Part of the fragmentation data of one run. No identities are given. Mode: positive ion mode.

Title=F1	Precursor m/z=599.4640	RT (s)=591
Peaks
109.102 [44]
111.084 [30]
269.253 [32]
282.287 [37]
295.202 [31]
306.277 [30]
347.183 [43]
599.463 [999]
END

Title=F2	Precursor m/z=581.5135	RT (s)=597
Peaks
118.089 [60]
134.088 [56]
281.298 [68]
282.279 [116]
296.256 [68]
310.309 [61]
313.287 [54]
499.395 [61]
564.540 [112]
579.499 [107]
581.513 [999]
END

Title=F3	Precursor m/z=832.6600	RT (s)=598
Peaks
146.981 [38]
184.076 [195]
223.066 [108]
225.043 [76]
264.269 [45]
280.155 [35]
285.011 [62]
285.097 [37]
298.080 [35]
299.062 [136]
337.171 [36]
355.071 [299]
356.074 [128]
357.071 [43]
360.033 [39]
371.106 [77]
372.107 [38]
373.083 [72]
375.097 [37]
429.088 [35]
652.632 [42]
832.670 [999]
END

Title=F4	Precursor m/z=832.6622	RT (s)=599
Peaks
95.083 [22]
146.983 [43]
161.098 [27]
177.080 [25]
184.074 [68]
223.062 [35]
239.091 [42]
285.086 [33]
299.060 [62]
300.062 [28]
307.194 [24]
355.068 [45]
359.027 [43]
373.094 [30]
374.307 [30]
443.383 [26]
465.259 [23]
650.522 [23]
832.666 [999]
END

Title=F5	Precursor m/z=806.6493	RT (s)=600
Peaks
146.982 [172]
184.075 [447]
232.100 [47]
252.274 [116]
253.274 [39]
264.268 [999]
265.274 [145]
282.283 [208]
283.273 [63]
305.065 [41]
327.294 [41]
349.342 [49]
592.607 [44]
603.531 [105]
612.603 [46]
614.630 [41]
625.521 [109]
626.531 [72]
630.617 [160]
749.514 [102]
792.672 [77]
806.652 [410]
END

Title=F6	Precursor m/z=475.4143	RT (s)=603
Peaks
107.050 [999]
108.055 [103]
147.074 [47]
149.059 [422]
150.061 [46]
163.110 [252]
205.120 [93]
403.186 [26]
473.343 [33]
END

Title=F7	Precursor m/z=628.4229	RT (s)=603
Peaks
291.084 [128]
297.070 [140]
305.106 [138]
311.077 [166]
320.092 [161]
336.123 [118]
529.320 [297]
530.333 [245]
531.312 [157]
532.337 [123]
543.331 [146]
571.363 [269]
572.370 [999]
573.377 [299]
574.371 [426]
575.376 [154]
585.391 [143]
587.390 [154]
588.408 [379]
589.403 [126]
590.393 [141]
605.404 [270]
END

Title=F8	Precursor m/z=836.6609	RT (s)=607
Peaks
184.072 [71]
197.022 [22]
264.263 [20]
265.074 [21]
355.077 [16]
459.232 [15]
484.324 [21]
667.528 [29]
834.600 [25]
836.658 [999]
END

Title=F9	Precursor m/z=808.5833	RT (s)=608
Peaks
146.984 [165]
184.073 [999]
185.077 [81]
213.059 [28]
244.997 [30]
262.227 [35]
264.267 [110]
282.279 [31]
552.997 [28]
603.533 [75]
604.548 [47]
621.498 [34]
625.520 [123]
626.518 [59]
630.613 [29]
749.501 [110]
749.561 [49]
750.504 [46]
806.638 [57]
808.573 [101]
END

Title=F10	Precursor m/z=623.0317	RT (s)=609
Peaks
269.937 [44]
287.950 [44]
289.946 [67]
311.948 [51]
329.956 [44]
331.955 [112]
333.949 [66]
351.960 [87]
353.960 [60]
373.962 [45]
393.971 [210]
413.978 [187]
415.972 [149]
455.987 [152]
457.982 [69]
475.993 [219]
477.990 [372]
478.991 [50]
540.007 [999]
541.009 [140]
558.017 [347]
623.033 [949]
END

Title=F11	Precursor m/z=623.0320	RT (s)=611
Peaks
269.937 [42]
287.947 [60]
289.943 [79]
291.941 [52]
329.958 [66]
331.954 [108]
333.949 [61]
351.960 [114]
353.956 [60]
393.970 [201]
413.977 [145]
415.973 [167]
455.986 [217]
457.984 [69]
475.994 [237]
477.990 [421]
478.986 [51]
494.001 [44]
540.006 [999]
541.008 [105]
558.017 [363]
623.032 [976]
END

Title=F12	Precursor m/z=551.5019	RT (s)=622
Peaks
134.974 [73]
231.014 [56]
267.002 [47]
268.261 [48]
296.310 [51]
299.059 [63]
368.156 [46]
439.313 [51]
468.935 [52]
486.998 [46]
551.500 [999]
END

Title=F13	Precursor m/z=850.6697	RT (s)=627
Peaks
139.115 [44]
146.985 [47]
343.017 [42]
355.062 [78]
373.080 [54]
850.673 [999]
END

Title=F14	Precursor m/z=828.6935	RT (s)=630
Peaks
135.119 [51]
184.073 [93]
252.270 [147]
253.275 [55]
264.268 [999]
265.270 [335]
266.292 [47]
282.276 [107]
306.173 [34]
362.280 [41]
366.371 [71]
384.391 [36]
385.392 [39]
419.990 [32]
618.618 [71]
630.613 [208]
631.625 [162]
632.637 [48]
648.626 [128]
649.621 [90]
END

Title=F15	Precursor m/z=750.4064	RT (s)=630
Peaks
116.974 [29]
160.988 [32]
238.116 [27]
247.058 [37]
365.137 [26]
501.030 [28]
622.029 [65]
653.324 [28]
667.032 [28]
693.362 [56]
695.358 [31]
709.378 [999]
710.385 [413]
711.382 [613]
712.382 [165]
747.355 [28]
747.597 [30]
END

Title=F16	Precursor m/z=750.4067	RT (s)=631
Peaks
210.150 [16]
258.959 [15]
295.082 [15]
371.019 [15]
409.249 [14]
437.207 [18]
622.029 [19]
653.320 [18]
655.322 [21]
693.344 [30]
695.365 [21]
709.382 [999]
710.385 [396]
711.380 [548]
712.379 [187]
712.450 [25]
713.398 [21]
750.415 [25]
END

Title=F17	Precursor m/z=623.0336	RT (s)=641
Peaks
125.990 [55]
269.938 [81]
329.959 [51]
331.956 [127]
333.947 [51]
351.963 [70]
353.954 [46]
371.970 [58]
373.963 [63]
393.972 [178]
395.961 [44]
413.978 [177]
414.973 [44]
415.973 [186]
455.988 [185]
475.993 [267]
477.991 [357]
540.005 [999]
541.005 [91]
558.017 [369]
621.416 [71]
623.035 [934]
END

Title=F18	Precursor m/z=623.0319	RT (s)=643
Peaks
168.005 [44]
287.947 [66]
290.925 [68]
292.923 [41]
331.954 [107]
333.947 [76]
349.968 [44]
351.959 [80]
352.943 [47]
373.965 [71]
393.970 [207]
413.975 [151]
415.970 [140]
455.986 [211]
457.984 [45]
475.994 [183]
477.990 [290]
478.989 [57]
540.007 [999]
541.010 [112]
558.013 [268]
623.035 [886]
END

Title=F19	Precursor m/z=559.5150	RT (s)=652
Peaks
181.066 [54]
193.082 [79]
249.045 [55]
257.090 [60]
270.242 [61]
399.201 [55]
557.442 [58]
557.492 [70]
559.515 [999]
END

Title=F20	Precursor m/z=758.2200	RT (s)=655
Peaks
167.055 [412]
168.055 [119]
184.073 [999]
225.044 [295]
239.096 [594]
240.101 [136]
241.097 [82]
281.053 [123]
285.010 [117]
299.060 [658]
300.063 [342]
301.057 [242]
303.018 [83]
344.976 [125]
355.071 [321]
359.026 [544]
360.028 [122]
415.035 [435]
417.037 [105]
429.089 [161]
503.105 [233]
504.104 [93]
END

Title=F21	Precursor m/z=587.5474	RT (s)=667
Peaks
175.041 [53]
236.929 [43]
288.164 [44]
585.552 [53]
587.546 [999]
END

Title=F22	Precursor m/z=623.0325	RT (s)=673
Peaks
227.955 [48]
268.987 [45]
287.944 [57]
289.943 [58]
331.952 [151]
349.968 [48]
351.956 [160]
352.951 [72]
393.972 [348]
395.972 [104]
413.974 [249]
414.962 [41]
415.972 [106]
455.984 [132]
457.992 [108]
475.995 [174]
477.989 [378]
540.006 [999]
541.003 [113]
558.015 [251]
621.415 [59]
623.032 [681]
END

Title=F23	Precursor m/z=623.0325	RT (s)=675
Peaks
287.950 [104]
289.943 [87]
291.926 [87]
311.953 [86]
329.957 [58]
331.953 [267]
351.963 [157]
352.947 [52]
393.971 [389]
413.975 [285]
415.973 [129]
455.986 [263]
457.986 [64]
476.001 [261]
477.994 [419]
478.986 [61]
540.005 [988]
541.008 [110]
558.016 [328]
621.409 [69]
621.434 [71]
623.031 [999]
END

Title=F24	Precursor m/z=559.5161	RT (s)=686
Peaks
187.192 [71]
212.059 [58]
219.026 [59]
455.260 [65]
463.979 [52]
559.517 [999]
END

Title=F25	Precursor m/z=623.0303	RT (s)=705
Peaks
246.978 [66]
267.938 [88]
270.003 [71]
289.942 [113]
290.925 [88]
329.957 [83]
351.968 [63]
352.939 [78]
353.959 [101]
393.968 [165]
413.983 [185]
415.970 [207]
434.980 [75]
455.988 [168]
475.996 [241]
477.991 [329]
540.006 [948]
541.009 [147]
558.020 [408]
559.024 [103]
621.414 [94]
623.034 [999]
END

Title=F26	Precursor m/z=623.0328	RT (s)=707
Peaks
125.993 [84]
204.971 [79]
289.945 [90]
290.929 [113]
291.936 [71]
311.139 [101]
331.952 [145]
391.967 [65]
393.972 [134]
413.978 [138]
415.966 [125]
455.987 [207]
457.979 [194]
475.997 [221]
476.992 [83]
477.985 [232]
540.006 [900]
541.004 [151]
558.022 [298]
559.022 [78]
621.420 [161]
623.035 [999]
END

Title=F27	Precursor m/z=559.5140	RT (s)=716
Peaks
189.048 [53]
202.085 [56]
292.019 [51]
340.952 [51]
354.102 [72]
391.253 [52]
557.425 [89]
559.518 [999]
END

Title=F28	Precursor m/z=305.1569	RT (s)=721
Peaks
212.241 [95]
269.895 [41]
303.317 [37]
305.157 [999]
END

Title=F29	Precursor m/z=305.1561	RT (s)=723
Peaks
138.053 [18]
212.235 [41]
305.157 [999]
END

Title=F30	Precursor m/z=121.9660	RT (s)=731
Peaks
106.062 [460]
107.064 [999]
121.966 [465]
END

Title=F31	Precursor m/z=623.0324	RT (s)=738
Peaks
269.933 [39]
287.948 [46]
289.945 [57]
290.928 [49]
291.939 [47]
331.953 [102]
349.960 [35]
351.960 [74]
353.954 [48]
391.980 [37]
393.969 [204]
413.978 [111]
415.975 [113]
455.988 [172]
457.981 [46]
475.992 [210]
476.992 [36]
477.989 [386]
540.005 [896]
541.006 [113]
558.016 [282]
623.032 [999]
END

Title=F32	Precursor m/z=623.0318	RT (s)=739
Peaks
287.945 [44]
289.944 [79]
290.930 [40]
291.938 [47]
331.953 [91]
333.950 [38]
351.962 [73]
353.955 [51]
373.965 [38]
393.970 [195]
413.975 [174]
415.972 [131]
455.986 [149]
457.979 [60]
475.994 [226]
477.990 [349]
478.989 [58]
540.005 [990]
541.009 [108]
558.015 [331]
559.022 [37]
623.031 [999]
END

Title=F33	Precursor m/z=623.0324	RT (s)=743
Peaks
204.975 [36]
287.947 [46]
289.943 [57]
290.927 [43]
291.937 [48]
309.950 [39]
329.954 [43]
331.953 [117]
333.948 [39]
351.959 [94]
353.957 [42]
393.970 [257]
413.976 [157]
415.972 [150]
455.986 [216]
457.983 [83]
475.993 [225]
477.988 [362]
540.006 [999]
541.007 [126]
558.017 [326]
623.032 [975]
END

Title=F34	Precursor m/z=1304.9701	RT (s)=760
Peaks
157.051 [44]
264.978 [41]
266.916 [79]
295.916 [36]
296.905 [43]
324.910 [57]
527.090 [34]
622.034 [160]
623.041 [39]
683.945 [117]
684.944 [43]
685.954 [69]
701.964 [999]
702.964 [208]
703.959 [503]
704.967 [52]
705.998 [119]
711.954 [79]
713.956 [54]
726.962 [36]
851.886 [34]
1304.979 [321]
END

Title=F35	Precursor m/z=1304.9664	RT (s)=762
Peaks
187.025 [30]
264.918 [74]
296.908 [35]
324.909 [36]
622.028 [232]
655.645 [34]
683.944 [126]
685.943 [75]
701.961 [999]
702.966 [159]
703.959 [386]
704.941 [31]
704.977 [41]
705.948 [42]
705.993 [42]
711.968 [56]
721.951 [41]
724.969 [38]
729.969 [35]
949.292 [49]
1157.543 [38]
1304.978 [235]
END

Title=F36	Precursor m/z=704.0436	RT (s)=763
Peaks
143.028 [47]
266.911 [144]
284.917 [50]
336.893 [52]
461.797 [52]
471.335 [63]
515.346 [50]
543.571 [59]
565.388 [74]
574.671 [51]
575.155 [50]
584.744 [54]
602.022 [285]
622.031 [206]
623.036 [51]
644.012 [999]
645.022 [231]
668.624 [50]
679.970 [50]
END

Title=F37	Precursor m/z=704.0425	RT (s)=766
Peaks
117.962 [43]
158.089 [45]
186.984 [41]
225.051 [43]
273.958 [41]
425.774 [45]
516.706 [58]
537.081 [41]
582.041 [46]
602.020 [224]
603.016 [47]
622.029 [246]
623.017 [54]
623.060 [46]
644.013 [999]
644.645 [43]
645.023 [140]
657.969 [49]
END

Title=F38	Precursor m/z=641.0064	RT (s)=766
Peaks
352.830 [87]
488.714 [109]
518.001 [182]
527.112 [88]
602.022 [999]
605.097 [86]
622.024 [198]
641.016 [151]
END

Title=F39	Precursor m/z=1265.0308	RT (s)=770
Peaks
177.013 [25]
292.970 [28]
622.037 [131]
623.039 [72]
644.008 [999]
645.017 [108]
645.117 [25]
646.034 [40]
805.316 [27]
919.971 [32]
END

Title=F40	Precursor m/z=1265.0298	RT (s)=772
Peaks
622.028 [265]
644.013 [999]
645.013 [156]
646.018 [36]
705.969 [30]
867.742 [35]
916.050 [33]
END

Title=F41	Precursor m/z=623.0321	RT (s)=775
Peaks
289.943 [67]
331.954 [89]
333.951 [39]
351.959 [87]
393.971 [212]
413.977 [130]
415.974 [119]
455.988 [186]
457.984 [53]
475.994 [214]
477.990 [392]
478.992 [39]
540.007 [965]
541.009 [121]
558.017 [340]
559.018 [43]
623.032 [999]
END

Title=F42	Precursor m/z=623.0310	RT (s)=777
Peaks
125.991 [44]
269.936 [38]
289.944 [70]
291.937 [38]
331.954 [112]
349.963 [37]
351.960 [70]
353.955 [43]
393.970 [203]
395.966 [38]
413.976 [134]
415.972 [146]
455.986 [167]
457.983 [66]
475.993 [213]
477.988 [387]
478.990 [40]
540.006 [988]
541.007 [116]
558.016 [327]
559.019 [44]
623.032 [999]
END

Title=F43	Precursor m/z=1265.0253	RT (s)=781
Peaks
622.032 [145]
623.028 [55]
644.010 [999]
644.117 [48]
645.016 [221]
646.015 [41]
782.616 [32]
END

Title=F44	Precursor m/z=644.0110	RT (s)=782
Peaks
227.988 [49]
260.918 [53]
319.016 [49]
331.956 [45]
435.979 [64]
562.005 [62]
575.062 [48]
602.022 [226]
603.020 [99]
644.008 [999]
END

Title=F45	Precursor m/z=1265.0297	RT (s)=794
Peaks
622.033 [142]
644.008 [999]
645.013 [149]
795.958 [42]
1075.608 [49]
END

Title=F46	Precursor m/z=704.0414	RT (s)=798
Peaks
476.725 [37]
602.024 [138]
622.038 [48]
642.774 [50]
644.010 [999]
645.018 [189]
685.976 [87]
END

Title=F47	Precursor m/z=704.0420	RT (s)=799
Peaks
298.931 [42]
602.023 [200]
622.028 [65]
644.013 [999]
645.012 [111]
646.024 [88]
685.987 [56]
END

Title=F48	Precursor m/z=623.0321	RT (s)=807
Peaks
289.943 [56]
291.939 [37]
331.952 [113]
333.948 [37]
351.959 [80]
353.957 [40]
373.963 [44]
393.970 [217]
395.965 [41]
411.982 [37]
413.975 [125]
415.972 [133]
455.987 [167]
457.983 [46]
475.994 [223]
477.989 [376]
540.006 [968]
541.009 [110]
558.016 [336]
559.020 [41]
623.032 [999]
END

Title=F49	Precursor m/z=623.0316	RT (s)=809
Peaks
269.936 [37]
287.947 [39]
289.943 [57]
291.940 [40]
331.953 [109]
351.959 [85]
353.955 [42]
373.963 [44]
393.970 [208]
413.977 [124]
415.973 [126]
455.987 [159]
457.981 [55]
475.994 [208]
477.989 [341]
478.989 [41]
540.006 [882]
541.010 [115]
558.017 [286]
559.021 [38]
623.032 [999]
END

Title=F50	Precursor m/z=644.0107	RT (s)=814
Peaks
115.956 [38]
246.932 [40]
299.973 [39]
540.014 [73]
541.026 [45]
582.028 [60]
602.021 [315]
603.029 [65]
644.013 [999]
END

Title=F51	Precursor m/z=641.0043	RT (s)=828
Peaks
373.958 [152]
556.776 [140]
602.022 [999]
603.018 [322]
END

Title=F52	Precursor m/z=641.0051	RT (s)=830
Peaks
335.039 [97]
422.909 [87]
486.803 [81]
602.022 [999]
641.002 [300]
END

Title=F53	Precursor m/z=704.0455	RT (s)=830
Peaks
437.490 [55]
542.920 [53]
582.018 [61]
602.027 [191]
604.048 [60]
622.033 [127]
644.008 [999]
645.006 [158]
646.001 [60]
685.980 [91]
END

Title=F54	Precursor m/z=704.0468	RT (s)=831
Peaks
140.065 [46]
375.216 [50]
538.000 [43]
602.020 [238]
603.028 [67]
637.973 [52]
644.009 [999]
645.016 [102]
685.983 [88]
END

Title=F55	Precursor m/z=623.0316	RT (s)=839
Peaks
269.936 [40]
287.949 [44]
289.943 [64]
290.928 [41]
331.954 [98]
351.960 [87]
353.955 [52]
373.965 [40]
393.971 [193]
395.969 [39]
413.978 [139]
415.972 [134]
455.988 [177]
457.985 [57]
475.995 [228]
477.990 [345]
478.988 [42]
540.006 [999]
541.010 [114]
558.017 [294]
623.033 [976]
END

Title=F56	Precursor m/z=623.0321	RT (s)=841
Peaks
269.936 [38]
287.949 [39]
289.943 [66]
331.953 [117]
351.961 [83]
373.966 [40]
393.971 [228]
413.976 [153]
415.972 [153]
455.988 [182]
457.982 [64]
475.993 [235]
477.989 [377]
540.006 [975]
541.008 [113]
558.016 [341]
559.020 [39]
623.032 [999]
END

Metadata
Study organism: Chordata
MS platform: maXis
Material: feces (bile acid extract)
Health: no disease reported
Extract: methanol (100%)
Animal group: birds
Method: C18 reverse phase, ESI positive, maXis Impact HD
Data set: TEST Bile Acids
Accession: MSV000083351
